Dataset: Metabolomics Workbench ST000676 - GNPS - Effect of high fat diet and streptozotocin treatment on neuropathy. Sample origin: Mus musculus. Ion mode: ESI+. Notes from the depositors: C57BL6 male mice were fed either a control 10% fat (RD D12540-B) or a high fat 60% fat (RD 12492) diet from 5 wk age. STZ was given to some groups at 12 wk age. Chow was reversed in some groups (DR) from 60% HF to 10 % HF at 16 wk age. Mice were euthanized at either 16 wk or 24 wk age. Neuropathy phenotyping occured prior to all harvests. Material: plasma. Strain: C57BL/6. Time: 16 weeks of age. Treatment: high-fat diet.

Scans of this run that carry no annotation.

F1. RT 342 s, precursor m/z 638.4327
VS, above 70% of base peak: [621.308 / 638.429]
M, 10-30%: [88.113 / 509.182 / 565.244]
W, below 10%: [223.049 / 279.116 / 335.177 / 453.110 / 453.131]

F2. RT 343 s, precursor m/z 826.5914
VS, above 70% of base peak: [643.466 / 767.459]
M, 10-30%: [808.583]
W, below 10%: [184.072 / 621.485 / 768.548]

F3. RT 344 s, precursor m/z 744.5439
VS, above 70% of base peak: [744.548]
S, 30-70%: [310.311]
M, 10-30%: [308.297 / 337.270]
W, below 10%: [184.072 / 383.246 / 495.398 / 685.485 / 726.539 / 726.574]

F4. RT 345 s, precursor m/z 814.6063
VS, above 70% of base peak: [756.550]
M, 10-30%: [184.073 / 814.597]

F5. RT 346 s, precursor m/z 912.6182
VS, above 70% of base peak: [854.568]
S, 30-70%: [912.619]
W, below 10%: [184.072 / 852.539]

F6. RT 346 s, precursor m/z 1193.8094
VS, above 70% of base peak: [1193.810]
S, 30-70%: [756.549 / 778.526 / 830.559]
M, 10-30%: [779.533 / 802.546 / 826.539 / 852.554 / 853.552]
W, below 10%: [804.552]

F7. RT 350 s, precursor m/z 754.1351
VS, above 70% of base peak: [184.073]
S, 30-70%: [703.578 / 704.575 / 725.556 / 726.551 / 727.559]
M, 10-30%: [666.487 / 667.481 / 705.587]
W, below 10%: [542.484]

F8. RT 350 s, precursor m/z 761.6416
VS, above 70% of base peak: [703.572]
M, 10-30%: [184.073]

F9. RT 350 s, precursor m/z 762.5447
VS, above 70% of base peak: [704.575]
M, 10-30%: [184.073]
W, below 10%: [185.076 / 621.488 / 703.572]

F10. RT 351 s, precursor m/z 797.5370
VS, above 70% of base peak: [780.544]
S, 30-70%: [184.073 / 738.448 / 739.532 / 792.572]
M, 10-30%: [619.472 / 725.533 / 725.564 / 767.545 / 782.551]

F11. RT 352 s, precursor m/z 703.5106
VS, above 70% of base peak: [184.073]
S, 30-70%: [685.562]
M, 10-30%: [125.000 / 184.857 / 185.066 / 701.332]
W, below 10%: [86.098 / 184.964 / 185.169 / 502.497]

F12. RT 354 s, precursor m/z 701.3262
VS, above 70% of base peak: [184.074]
M, 10-30%: [684.497]
W, below 10%: [86.097 / 683.528 / 684.467]

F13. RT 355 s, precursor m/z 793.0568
VS, above 70% of base peak: [782.567]
S, 30-70%: [184.074]
M, 10-30%: [756.549 / 757.556 / 778.540 / 779.543 / 783.569 / 784.571 / 785.581 / 793.049]

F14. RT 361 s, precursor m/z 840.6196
VS, above 70% of base peak: [782.567]
M, 10-30%: [184.073]
W, below 10%: [657.484 / 781.474]

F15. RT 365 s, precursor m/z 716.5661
VS, above 70% of base peak: [716.559]
M, 10-30%: [184.073 / 536.507 / 698.549]
W, below 10%: [264.271 / 506.493 / 518.484 / 518.512 / 520.524 / 698.602]

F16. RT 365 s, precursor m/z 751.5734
VS, above 70% of base peak: [751.565]
M, 10-30%: [568.505 / 692.498]
W, below 10%: [568.466 / 692.533]

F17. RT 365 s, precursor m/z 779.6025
VS, above 70% of base peak: [779.603]
M, 10-30%: [184.072]
W, below 10%: [596.473 / 638.533 / 720.466 / 729.605 / 730.596 / 751.573 / 752.565 / 761.578]

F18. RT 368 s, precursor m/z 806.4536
VS, above 70% of base peak: [184.072]
S, 30-70%: [803.996]
M, 10-30%: [125.000 / 496.339]
W, below 10%: [86.098 / 184.856 / 185.063 / 478.329 / 550.328 / 623.502]

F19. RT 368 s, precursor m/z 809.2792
VS, above 70% of base peak: [184.073]
S, 30-70%: [185.076 / 186.078]
W, below 10%: [125.000 / 187.081 / 806.992]

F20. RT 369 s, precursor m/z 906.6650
VS, above 70% of base peak: [806.565]
S, 30-70%: [629.537]
M, 10-30%: [627.532 / 628.536 / 889.564 / 906.659]
W, below 10%: [184.072 / 807.573 / 808.565]

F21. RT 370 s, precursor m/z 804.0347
VS, above 70% of base peak: [783.567]
S, 30-70%: [184.073 / 782.565 / 784.576]
M, 10-30%: [621.483 / 745.479]
W, below 10%: [185.077]

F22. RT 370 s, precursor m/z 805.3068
VS, above 70% of base peak: [184.073]
S, 30-70%: [782.564]
M, 10-30%: [621.479 / 622.488 / 745.477 / 746.480]
W, below 10%: [645.482 / 769.479 / 784.573 / 785.577]

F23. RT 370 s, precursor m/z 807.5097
VS, above 70% of base peak: [184.072]
S, 30-70%: [185.075]
M, 10-30%: [125.000 / 804.998]
W, below 10%: [86.098 / 184.857 / 184.961 / 496.338 / 497.342 / 624.503]

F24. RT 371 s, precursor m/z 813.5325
VS, above 70% of base peak: [628.538]
S, 30-70%: [478.330 / 627.536 / 807.570]
M, 10-30%: [184.074 / 526.328 / 550.326 / 630.526 / 685.416 / 806.558]

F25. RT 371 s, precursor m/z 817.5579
VS, above 70% of base peak: [759.572 / 806.565]
S, 30-70%: [184.073]
M, 10-30%: [645.486 / 769.479 / 807.570]
W, below 10%: [628.543 / 758.571 / 783.578 / 805.554]

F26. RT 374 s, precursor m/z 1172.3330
VS, above 70% of base peak: [804.545]
S, 30-70%: [758.566 / 780.549 / 782.567 / 1172.334]
M, 10-30%: [805.551]
W, below 10%: [184.073 / 745.472 / 781.551 / 783.571]

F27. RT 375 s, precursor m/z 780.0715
VS, above 70% of base peak: [758.567 / 759.571]
S, 30-70%: [184.073 / 760.574]
M, 10-30%: [597.482 / 721.477]
W, below 10%: [185.075 / 575.501]

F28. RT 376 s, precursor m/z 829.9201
VS, above 70% of base peak: [184.074]
M, 10-30%: [646.497 / 770.473 / 771.482 / 771.494 / 784.558 / 827.910]
W, below 10%: [758.544 / 809.562 / 811.643]

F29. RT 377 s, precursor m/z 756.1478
VS, above 70% of base peak: [184.074]
W, below 10%: [125.002 / 185.079 / 615.529 / 754.088 / 754.179]

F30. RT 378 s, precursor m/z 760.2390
VS, above 70% of base peak: [184.073]
S, 30-70%: [185.076]
M, 10-30%: [186.077]
W, below 10%: [86.098 / 125.000 / 497.343 / 758.153]

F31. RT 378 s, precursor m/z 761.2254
VS, above 70% of base peak: [184.073]
S, 30-70%: [185.076 / 186.077]
W, below 10%: [125.000 / 187.080 / 759.152]

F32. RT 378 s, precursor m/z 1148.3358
VS, above 70% of base peak: [758.569 / 780.551]
M, 10-30%: [781.554 / 1148.338]
W, below 10%: [184.072 / 597.485 / 721.475 / 759.572]

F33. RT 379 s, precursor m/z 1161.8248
VS, above 70% of base peak: [758.568]
S, 30-70%: [759.569 / 780.549 / 781.551 / 782.562 / 806.565 / 1161.841]
M, 10-30%: [783.566 / 784.577 / 808.581]

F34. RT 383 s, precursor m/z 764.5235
VS, above 70% of base peak: [579.534 / 623.503 / 764.530]

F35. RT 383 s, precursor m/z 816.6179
VS, above 70% of base peak: [758.569]
S, 30-70%: [816.610]
M, 10-30%: [184.073 / 808.582]

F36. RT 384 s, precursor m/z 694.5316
VS, above 70% of base peak: [579.531]
S, 30-70%: [694.528]
M, 10-30%: [553.497]
W, below 10%: [407.256 / 677.435 / 677.504]

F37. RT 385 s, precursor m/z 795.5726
VS, above 70% of base peak: [784.583]
S, 30-70%: [795.575]
M, 10-30%: [184.072 / 747.490 / 785.581]
W, below 10%: [601.516 / 623.499 / 624.500]

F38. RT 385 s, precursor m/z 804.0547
VS, above 70% of base peak: [804.059]
S, 30-70%: [784.582]
M, 10-30%: [184.073 / 621.488 / 745.483 / 746.568 / 782.568]
W, below 10%: [528.347 / 758.567 / 785.592]

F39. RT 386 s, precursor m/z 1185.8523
VS, above 70% of base peak: [806.561 / 1185.840]
S, 30-70%: [780.547 / 784.583 / 807.567]
M, 10-30%: [781.548 / 785.593]
W, below 10%: [184.074 / 747.500 / 808.577]

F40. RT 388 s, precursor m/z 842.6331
VS, above 70% of base peak: [784.584]
S, 30-70%: [842.630]
M, 10-30%: [184.074]

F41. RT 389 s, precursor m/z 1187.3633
VS, above 70% of base peak: [784.584 / 806.566]
M, 10-30%: [785.583 / 807.568 / 1187.353]
W, below 10%: [184.074 / 623.509 / 747.486 / 772.584]

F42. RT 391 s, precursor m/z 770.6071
VS, above 70% of base peak: [581.539]
M, 10-30%: [579.533 / 580.537 / 753.553]

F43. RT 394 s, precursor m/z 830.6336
VS, above 70% of base peak: [772.582]
M, 10-30%: [184.072 / 647.496 / 771.485]

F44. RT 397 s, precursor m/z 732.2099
VS, above 70% of base peak: [184.073]
M, 10-30%: [185.076]
W, below 10%: [125.000 / 714.595]

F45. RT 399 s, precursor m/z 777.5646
VS, above 70% of base peak: [760.581 / 772.583]
S, 30-70%: [184.073]
M, 10-30%: [723.493 / 761.584 / 773.580]
W, below 10%: [386.279 / 387.276 / 636.531 / 735.481]

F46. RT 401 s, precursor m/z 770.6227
VS, above 70% of base peak: [184.073 / 761.584]
S, 30-70%: [760.578 / 762.589]
M, 10-30%: [185.075 / 763.592]
W, below 10%: [186.078 / 581.539 / 768.140]

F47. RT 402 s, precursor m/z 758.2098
VS, above 70% of base peak: [184.073]
W, below 10%: [185.075 / 740.615]

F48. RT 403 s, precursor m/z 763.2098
VS, above 70% of base peak: [184.073]
S, 30-70%: [185.076]
M, 10-30%: [186.078]
W, below 10%: [125.000 / 187.080 / 761.156]

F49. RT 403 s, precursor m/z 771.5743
VS, above 70% of base peak: [760.584]
S, 30-70%: [184.073]
M, 10-30%: [723.491 / 761.586]
W, below 10%: [185.076 / 577.515 / 599.499]

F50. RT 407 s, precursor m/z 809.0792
VS, above 70% of base peak: [184.073]
S, 30-70%: [625.513 / 626.521 / 749.507 / 750.506 / 760.584 / 761.589 / 782.567 / 783.568 / 809.083]

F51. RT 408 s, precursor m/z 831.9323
VS, above 70% of base peak: [810.600 / 811.600]
S, 30-70%: [184.073 / 649.512 / 773.508]
M, 10-30%: [812.610]
W, below 10%: [185.076 / 627.536]

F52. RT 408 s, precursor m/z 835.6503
VS, above 70% of base peak: [184.072]
S, 30-70%: [185.075]
M, 10-30%: [832.938]
W, below 10%: [86.097 / 125.000 / 184.961 / 524.370 / 525.374 / 652.534]

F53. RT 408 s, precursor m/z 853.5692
VS, above 70% of base peak: [853.577]
W, below 10%: [184.073 / 506.353 / 550.331 / 795.596 / 795.623 / 795.649 / 811.616 / 834.612 / 835.599]

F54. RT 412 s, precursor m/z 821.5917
VS, above 70% of base peak: [810.601]
S, 30-70%: [184.073]
M, 10-30%: [649.518 / 773.513 / 811.605]
W, below 10%: [652.532 / 774.516 / 812.612 / 813.607]

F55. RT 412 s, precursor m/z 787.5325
VS, above 70% of base peak: [184.073]
S, 30-70%: [185.075]
M, 10-30%: [785.094]
W, below 10%: [86.098 / 125.000 / 184.857 / 184.962 / 524.371 / 525.375 / 604.535]

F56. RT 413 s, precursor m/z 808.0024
VS, above 70% of base peak: [786.601 / 787.603]
S, 30-70%: [184.073 / 788.606]
M, 10-30%: [625.515 / 749.506]
W, below 10%: [185.076 / 603.537]

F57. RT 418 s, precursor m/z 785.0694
VS, above 70% of base peak: [184.073]
M, 10-30%: [185.076 / 782.566]
W, below 10%: [760.572 / 761.599 / 764.623 / 765.622 / 766.617 / 783.560 / 785.079]

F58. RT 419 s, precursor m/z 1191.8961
VS, above 70% of base peak: [786.599]
S, 30-70%: [787.604 / 808.589 / 809.584 / 810.604]
M, 10-30%: [184.073 / 788.600 / 811.615]
W, below 10%: [775.618 / 812.609]

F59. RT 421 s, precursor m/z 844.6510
VS, above 70% of base peak: [786.599]
S, 30-70%: [844.642]
M, 10-30%: [184.073]

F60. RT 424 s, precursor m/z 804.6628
VS, above 70% of base peak: [746.604]
M, 10-30%: [184.073]
W, below 10%: [774.590 / 796.578]
